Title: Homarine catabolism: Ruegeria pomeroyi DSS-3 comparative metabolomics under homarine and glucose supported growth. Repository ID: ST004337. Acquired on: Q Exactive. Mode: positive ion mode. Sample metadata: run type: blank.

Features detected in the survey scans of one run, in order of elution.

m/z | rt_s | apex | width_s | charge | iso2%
103.0870 | 583 | 1.2e5 | 7 | - | -
113.0712 | 583 | 1.1e5 | 4 | - | -
720.0185 | 583 | 1.0e5 | 58 | - | -
99.0557 | 583 | 9.5e4 | 4 | - | -
125.0711 | 583 | 9.1e4 | 5 | - | -
158.1175 | 583 | 8.5e4 | 5 | - | -
127.0867 | 583 | 8.2e4 | 7 | - | -
126.0663 | 583 | 8.0e4 | 5 | - | -
125.0823 | 583 | 8.0e4 | 7 | - | -
138.0662 | 583 | 7.6e4 | 6 | - | -
109.0764 | 583 | 7.4e4 | 7 | - | -
114.0664 | 583 | 7.3e4 | 5 | - | -
712.5676 | 583 | 6.2e4 | 17 | - | -
168.0690 | 583 | 5.5e4 | 5 | - | -
100.0873 | 583 | 5.5e4 | 4 | - | -
96.0561 | 583 | 5.1e4 | 7 | - | -
200.0076 | 583 | 4.8e4 | 16 | - | -
151.0968 | 583 | 4.3e4 | 8 | - | -
195.0878 | 583 | 4.3e4 | 8 | - | -
524.5596 | 583 | 4.0e4 | 19 | - | -
111.0668 | 583 | 3.0e4 | 7 | - | -
230.0469 | 583 | 2.9e4 | 34 | - | -
90.0552 | 583 | 2.3e4 | 13 | - | -
226.7774 | 583 | 2.0e4 | 7 | - | -
504.0477 | 583 | 1.8e4 | 8 | - | -
716.0245 | 584 | 1.2e5 | 53 | - | -
389.0562 | 584 | 1.2e5 | 37 | - | -
138.0913 | 584 | 8.5e4 | 81 | - | -
289.0408 | 584 | 6.7e4 | 31 | - | -
873.5730 | 584 | 3.6e4 | 22 | - | -
879.0647 | 584 | 3.1e4 | 16 | - | -
733.9959 | 584 | 3.0e4 | 25 | - | -
792.5717 | 584 | 2.7e4 | 15 | 1 | -
555.5344 | 584 | 2.6e4 | 8 | - | -
123.8804 | 584 | 1.7e4 | 10 | - | -
395.0473 | 585 | 1.5e5 | 39 | - | -
417.5548 | 585 | 1.3e5 | 29 | - | -
311.5483 | 585 | 9.8e4 | 27 | - | -
551.5608 | 585 | 6.5e4 | 29 | - | -
715.5629 | 585 | 6.2e4 | 14 | - | -
